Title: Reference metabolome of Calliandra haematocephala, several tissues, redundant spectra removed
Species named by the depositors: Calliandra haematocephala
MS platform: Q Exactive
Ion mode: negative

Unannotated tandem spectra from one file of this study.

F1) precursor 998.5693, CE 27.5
|mass|Rel. Int.|
|:---|:---|
|70.9464|100|
|70.9498|41|
|124.9552|41|
|521.0654|58|

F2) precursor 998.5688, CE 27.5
|mass|Rel. Int.|
|:---|:---|
|70.0666|52|
|70.9474|100|
|227.9039|47|
|614.4675|66|
|674.6796|68|

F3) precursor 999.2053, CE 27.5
|mass|Rel. Int.|
|:---|:---|
|107.0139|7|
|123.0089|7|
|125.0245|24|
|151.0037|5|
|168.0064|3|
|169.0142|30|
|389.1089|35|
|541.1198|100|
|542.1229|9|

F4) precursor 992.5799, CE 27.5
|mass|Rel. Int.|
|:---|:---|
|156.8802|85|
|162.9489|94|
|163.0625|73|
|877.4408|97|
|878.7275|89|
|981.8175|100|

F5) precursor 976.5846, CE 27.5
|mass|Rel. Int.|
|:---|:---|
|397.1316|89|
|480.8717|100|
|589.7319|79|
|828.7193|89|
|939.6937|85|

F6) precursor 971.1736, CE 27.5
|mass|Rel. Int.|
|:---|:---|
|71.0139|5|
|96.9600|4|
|113.0247|4|
|151.0036|7|
|178.9989|5|
|214.0273|4|
|259.0248|4|
|270.0172|4|
|271.0244|25|
|287.0199|14|
|316.0223|100|
|317.0281|10|
|331.0457|67|
|332.0491|4|
|439.1056|4|
|463.0882|35|
|507.0779|57|
|508.0824|6|

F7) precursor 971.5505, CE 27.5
|mass|Rel. Int.|
|:---|:---|
|86.9586|20|
|104.1083|20|
|207.2108|25|
|228.9936|20|
|277.2172|100|
|323.9373|25|
|351.7450|20|
|354.6647|23|
|397.1343|48|
|411.8579|23|
|439.8239|22|
|658.3138|28|
|710.8450|26|
|871.1112|22|
|971.5464|34|

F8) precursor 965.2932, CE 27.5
|mass|Rel. Int.|
|:---|:---|
|151.0037|7|
|178.9984|5|
|214.0273|3|
|259.0244|4|
|270.0165|5|
|271.0245|24|
|287.0195|13|
|316.0223|73|
|317.0291|17|
|463.0881|100|
|464.0916|9|
|501.1979|9|

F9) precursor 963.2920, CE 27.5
|mass|Rel. Int.|
|:---|:---|
|123.0088|20|
|124.0166|9|
|125.0245|64|
|139.0036|7|
|151.0037|7|
|161.0244|14|
|168.0064|12|
|169.0142|54|
|211.0246|31|
|271.0458|28|
|286.0483|12|
|491.1914|7|
|641.2581|8|
|775.2596|21|
|793.2711|100|
|794.2750|18|
|811.2813|25|
|963.2853|10|

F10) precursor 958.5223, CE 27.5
|mass|Rel. Int.|
|:---|:---|
|88.8822|10|
|96.9591|12|
|116.9288|42|
|117.9286|15|
|119.9472|16|
|134.8944|15|
|140.0478|11|
|185.1830|12|
|301.1444|29|
|302.1483|15|
|350.1985|11|
|874.4571|17|
|958.5215|100|

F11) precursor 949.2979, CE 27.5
|mass|Rel. Int.|
|:---|:---|
|71.0138|4|
|101.0244|4|
|125.0245|60|
|161.0246|3|
|169.0142|100|
|170.0180|4|
|305.0663|5|
|387.2024|4|
|405.2129|35|
|406.2161|3|
|447.2234|35|
|448.2268|3|
|457.0774|11|

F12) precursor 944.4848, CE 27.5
|mass|Rel. Int.|
|:---|:---|
|116.9285|50|
|223.1339|100|
|224.1355|41|
|256.1548|28|
|277.2175|47|
|278.2203|61|
|447.2380|28|
|485.9967|31|
|807.5664|29|

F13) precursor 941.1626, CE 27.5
|mass|Rel. Int.|
|:---|:---|
|107.0139|8|
|109.0296|4|
|121.0294|6|
|151.0037|30|
|163.0041|4|
|169.0147|3|
|178.9985|16|
|245.0441|4|
|255.0302|5|
|271.0245|7|
|287.0196|6|
|301.0352|100|
|302.0392|6|
|316.0223|17|
|317.0282|5|
|463.0878|19|
|477.0670|73|
|478.0702|7|

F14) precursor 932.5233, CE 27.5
|mass|Rel. Int.|
|:---|:---|
|78.9188|30|
|78.9590|32|
|79.9573|31|
|85.0063|21|
|94.9807|31|
|96.9603|100|
|125.0245|31|
|169.0140|30|
|277.2174|25|

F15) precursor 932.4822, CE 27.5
|mass|Rel. Int.|
|:---|:---|
|71.0140|45|
|80.9648|49|
|125.0241|100|
|277.2175|51|
|397.1350|52|
|410.7959|46|
|799.8350|36|

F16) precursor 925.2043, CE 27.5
|mass|Rel. Int.|
|:---|:---|
|151.0037|11|
|163.0036|4|
|178.9981|6|
|243.0303|7|
|255.0302|14|
|271.0248|29|
|272.0294|3|
|285.0403|5|
|287.0195|4|
|300.0275|55|
|301.0351|43|
|302.0395|3|
|315.0156|5|
|330.0379|11|
|331.0456|8|
|447.0931|100|
|448.0959|9|
|477.1039|25|

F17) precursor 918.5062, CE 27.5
|mass|Rel. Int.|
|:---|:---|
|78.9589|7|
|79.9573|11|
|96.9600|14|
|125.0245|40|
|167.0347|6|
|169.0141|34|
|177.0190|6|
|195.1396|11|
|211.1339|19|
|223.1346|7|
|235.0812|5|
|277.2167|17|
|293.2121|100|
|294.2151|47|
|391.1583|6|
|534.1938|5|
|601.0826|7|
|767.1113|9|

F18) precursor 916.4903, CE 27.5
|mass|Rel. Int.|
|:---|:---|
|71.0138|33|
|78.9189|88|
|78.9591|55|
|79.9572|35|
|80.9652|59|
|94.9813|42|
|96.9602|100|
|96.9698|31|
|125.0245|37|
|255.2337|34|
|397.1308|37|
|724.6422|38|
|744.9414|35|
|916.4860|83|

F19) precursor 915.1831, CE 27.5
|mass|Rel. Int.|
|:---|:---|
|168.0065|5|
|183.0298|100|
|184.0331|4|
|271.0245|4|
|300.0273|8|
|335.0407|17|
|579.1350|12|

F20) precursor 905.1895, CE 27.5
|mass|Rel. Int.|
|:---|:---|
|125.0244|11|
|151.0036|7|
|169.0143|12|
|178.9993|3|
|243.0302|4|
|255.0299|10|
|271.0244|19|
|300.0276|52|
|301.0349|30|
|463.0876|13|
|615.0988|100|
|616.1015|16|

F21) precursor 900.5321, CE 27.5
|mass|Rel. Int.|
|:---|:---|
|62.9853|54|
|71.0352|100|
|80.9654|90|
|94.9808|55|
|501.5468|52|
|504.1773|47|

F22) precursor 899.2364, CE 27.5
|mass|Rel. Int.|
|:---|:---|
|125.0244|11|
|151.0034|8|
|169.0142|12|
|178.9987|3|
|243.0294|5|
|255.0297|15|
|271.0245|31|
|272.0289|3|
|300.0273|64|
|301.0343|28|
|457.0786|4|
|609.1465|100|
|610.1499|15|

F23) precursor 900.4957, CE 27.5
|mass|Rel. Int.|
|:---|:---|
|62.9852|38|
|70.0777|50|
|70.0817|41|
|75.0090|30|
|78.9188|100|
|80.9650|42|
|94.9810|34|
|97.0783|27|
|117.1407|22|
|257.2028|27|
|266.0186|22|
|402.9375|24|
|454.0960|23|
|874.9763|28|

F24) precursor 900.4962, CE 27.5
|mass|Rel. Int.|
|:---|:---|
|62.9854|44|
|79.9573|38|
|80.9650|100|
|101.0243|29|
|243.0079|36|
|301.8287|36|

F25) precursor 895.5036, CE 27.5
|mass|Rel. Int.|
|:---|:---|
|88.0040|4|
|88.9881|100|
|89.0245|26|
|209.1177|4|

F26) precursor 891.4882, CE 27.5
|mass|Rel. Int.|
|:---|:---|
|125.0242|10|
|169.0142|8|
|171.1022|13|
|195.1387|5|
|209.1181|24|
|211.1336|5|
|227.1290|7|
|235.0821|13|
|253.0931|29|
|291.1965|100|
|292.2002|11|
|293.2125|30|
|309.2062|11|
|327.2175|84|
|328.2205|5|
|527.2866|6|
|805.4176|6|
|891.4915|8|

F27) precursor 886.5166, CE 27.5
|mass|Rel. Int.|
|:---|:---|
|61.9883|100|

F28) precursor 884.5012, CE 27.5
|mass|Rel. Int.|
|:---|:---|
|61.9883|100|

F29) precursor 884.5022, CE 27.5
|mass|Rel. Int.|
|:---|:---|
|61.9883|100|
|209.1181|4|
|277.2173|3|

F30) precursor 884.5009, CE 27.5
|mass|Rel. Int.|
|:---|:---|
|61.9883|100|

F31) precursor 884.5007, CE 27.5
|mass|Rel. Int.|
|:---|:---|
|61.9883|100|

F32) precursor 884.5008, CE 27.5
|mass|Rel. Int.|
|:---|:---|
|61.9883|100|

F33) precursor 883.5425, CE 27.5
|mass|Rel. Int.|
|:---|:---|
|61.9883|100|
|235.0826|3|
|277.2172|14|
|327.2182|10|

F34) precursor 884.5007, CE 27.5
|mass|Rel. Int.|
|:---|:---|
|61.9883|100|

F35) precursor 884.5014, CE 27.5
|mass|Rel. Int.|
|:---|:---|
|61.9883|100|

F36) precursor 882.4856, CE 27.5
|mass|Rel. Int.|
|:---|:---|
|61.9883|100|

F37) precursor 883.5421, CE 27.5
|mass|Rel. Int.|
|:---|:---|
|61.9883|100|
|277.2171|6|
|327.2173|4|

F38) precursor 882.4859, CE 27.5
|mass|Rel. Int.|
|:---|:---|
|61.9883|100|

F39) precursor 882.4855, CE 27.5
|mass|Rel. Int.|
|:---|:---|
|61.9883|100|

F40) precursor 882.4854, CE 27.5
|mass|Rel. Int.|
|:---|:---|
|61.9883|100|

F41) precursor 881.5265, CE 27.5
|mass|Rel. Int.|
|:---|:---|
|61.9883|100|
|71.0138|5|
|197.1182|12|
|201.1134|5|
|209.1179|7|
|211.1338|8|
|253.0924|10|
|255.2320|4|
|277.2175|5|
|291.1964|4|
|293.2123|24|
|294.2159|3|
|309.2070|19|
|397.1359|4|

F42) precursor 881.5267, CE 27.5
|mass|Rel. Int.|
|:---|:---|
|61.9883|100|
|209.1179|4|
|277.2172|26|
|307.1918|8|
|803.4949|4|

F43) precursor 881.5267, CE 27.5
|mass|Rel. Int.|
|:---|:---|
|61.9883|100|
|209.1179|4|
|277.2172|26|
|307.1918|8|
|803.4949|4|

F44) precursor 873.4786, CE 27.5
|mass|Rel. Int.|
|:---|:---|
|61.9882|26|
|73.9355|12|
|88.9880|20|
|113.0251|12|
|125.0243|29|
|169.0149|14|
|197.1184|21|
|209.1182|34|
|211.1337|21|
|224.2723|11|
|227.1286|10|
|253.0920|24|
|289.1821|10|
|291.1966|45|
|309.2078|100|
|312.1344|10|
|837.5079|13|
|873.4757|44|

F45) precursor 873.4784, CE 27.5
|mass|Rel. Int.|
|:---|:---|
|61.9883|9|
|114.9341|7|
|116.9284|6|
|209.1178|5|
|211.1340|7|
|235.0820|5|
|253.0927|8|
|289.1794|5|
|291.1961|47|
|307.1905|11|
|309.2072|100|
|310.2083|9|
|527.2862|5|
|545.2991|23|
|546.2960|5|
|819.4858|6|
|837.5012|24|
|873.4799|16|

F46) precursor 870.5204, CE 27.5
|mass|Rel. Int.|
|:---|:---|
|61.9883|100|
|80.9651|4|

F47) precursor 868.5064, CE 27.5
|mass|Rel. Int.|
|:---|:---|
|61.9883|100|

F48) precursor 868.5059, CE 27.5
|mass|Rel. Int.|
|:---|:---|
|61.9883|100|

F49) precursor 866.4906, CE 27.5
|mass|Rel. Int.|
|:---|:---|
|61.9883|100|

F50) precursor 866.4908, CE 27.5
|mass|Rel. Int.|
|:---|:---|
|61.9883|100|

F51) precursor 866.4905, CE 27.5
|mass|Rel. Int.|
|:---|:---|
|61.9883|100|

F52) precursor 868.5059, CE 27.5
|mass|Rel. Int.|
|:---|:---|
|61.9883|100|

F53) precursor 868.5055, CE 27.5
|mass|Rel. Int.|
|:---|:---|
|61.9883|100|
|80.9651|3|

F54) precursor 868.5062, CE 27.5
|mass|Rel. Int.|
|:---|:---|
|61.9883|100|

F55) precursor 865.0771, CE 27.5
|mass|Rel. Int.|
|:---|:---|
|79.9575|5|
|96.9601|100|
|123.0089|4|
|125.0245|11|
|151.0040|3|
|169.0143|16|
|317.0304|6|
|449.0723|9|
|767.1090|14|
|768.1132|3|

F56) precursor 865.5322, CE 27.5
|mass|Rel. Int.|
|:---|:---|
|61.9883|100|
|80.9652|9|
|211.1337|22|
|235.0815|3|
|253.0928|5|
|277.2170|69|
|278.2210|6|
|291.1966|24|

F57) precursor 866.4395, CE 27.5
|mass|Rel. Int.|
|:---|:---|
|61.9883|100|

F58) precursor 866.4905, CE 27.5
|mass|Rel. Int.|
|:---|:---|
|61.9883|100|

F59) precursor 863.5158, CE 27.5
|mass|Rel. Int.|
|:---|:---|
|61.9883|10|
|71.0138|5|
|109.0658|4|
|235.0820|5|
|253.0927|10|
|255.2318|4|
|277.2171|100|
|278.2200|7|
|289.1808|59|
|290.1831|7|
|307.1903|4|

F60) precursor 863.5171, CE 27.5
|mass|Rel. Int.|
|:---|:---|
|61.9883|36|
|71.0077|6|
|71.0137|5|
|80.9651|12|
|89.0244|4|
|94.9809|4|
|209.1181|5|
|225.0069|4|
|235.0824|8|
|245.1914|5|
|253.0935|7|
|277.2171|100|
|278.2194|10|
|289.1807|27|
|307.1912|29|
|308.1928|4|
|855.1253|3|

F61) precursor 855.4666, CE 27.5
|mass|Rel. Int.|
|:---|:---|
|61.9883|100|
|96.9598|11|
|125.0246|15|
|154.1565|9|
|253.0924|12|
|277.2170|15|
|289.1815|15|
|291.1950|24|
|293.2119|28|
|307.1923|16|
|309.2062|10|
|637.4962|10|
|855.4725|12|

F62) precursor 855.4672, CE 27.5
|mass|Rel. Int.|
|:---|:---|
|61.9882|87|
|78.9588|47|
|289.1812|30|
|291.1960|51|
|293.2119|100|
|307.1920|45|
|462.8265|25|
|855.4709|42|

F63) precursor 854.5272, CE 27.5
|mass|Rel. Int.|
|:---|:---|
|61.9883|100|
|80.9651|4|

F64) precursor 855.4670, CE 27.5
|mass|Rel. Int.|
|:---|:---|
|61.9883|70|
|65.9231|20|
|66.0710|18|
|117.1460|20|
|209.1191|28|
|253.0934|29|
|293.2113|100|
|307.1926|36|
|640.3310|22|

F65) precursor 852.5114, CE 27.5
|mass|Rel. Int.|
|:---|:---|
|61.9883|100|

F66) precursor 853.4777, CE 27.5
|mass|Rel. Int.|
|:---|:---|
|61.9883|100|
|79.9575|9|
|80.9651|23|
|94.9809|5|
|225.0066|6|
|853.4764|33|

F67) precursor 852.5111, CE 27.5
|mass|Rel. Int.|
|:---|:---|
|61.9883|100|

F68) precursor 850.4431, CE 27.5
|mass|Rel. Int.|
|:---|:---|
|61.9883|100|

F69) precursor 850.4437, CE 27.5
|mass|Rel. Int.|
|:---|:---|
|61.9883|100|

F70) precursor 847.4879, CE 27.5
|mass|Rel. Int.|
|:---|:---|
|61.9883|100|
|71.0138|7|
|78.9860|5|
|79.9574|16|
|80.9652|74|
|94.9809|14|
|122.9757|4|
|125.0243|3|
|134.9755|4|
|148.9915|5|
|152.9858|5|
|164.9862|10|
|225.0070|18|
|847.4868|72|

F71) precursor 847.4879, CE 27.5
|mass|Rel. Int.|
|:---|:---|
|61.9883|13|
|71.0138|10|
|78.9859|8|
|79.9573|20|
|80.9651|100|
|87.0088|4|
|94.9808|21|
|106.9809|4|
|122.9759|7|
|125.0244|4|
|134.9759|7|
|148.9912|8|
|152.9865|8|
|164.9862|13|
|206.9965|4|
|225.0072|25|
|761.4145|6|
|847.4868|97|

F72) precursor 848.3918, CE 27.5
|mass|Rel. Int.|
|:---|:---|
|61.9883|100|

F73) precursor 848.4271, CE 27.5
|mass|Rel. Int.|
|:---|:---|
|61.9883|100|

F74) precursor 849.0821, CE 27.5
|mass|Rel. Int.|
|:---|:---|
|79.9574|4|
|96.9601|100|
|125.0245|9|
|169.0142|15|
|449.0721|8|
|751.1147|6|
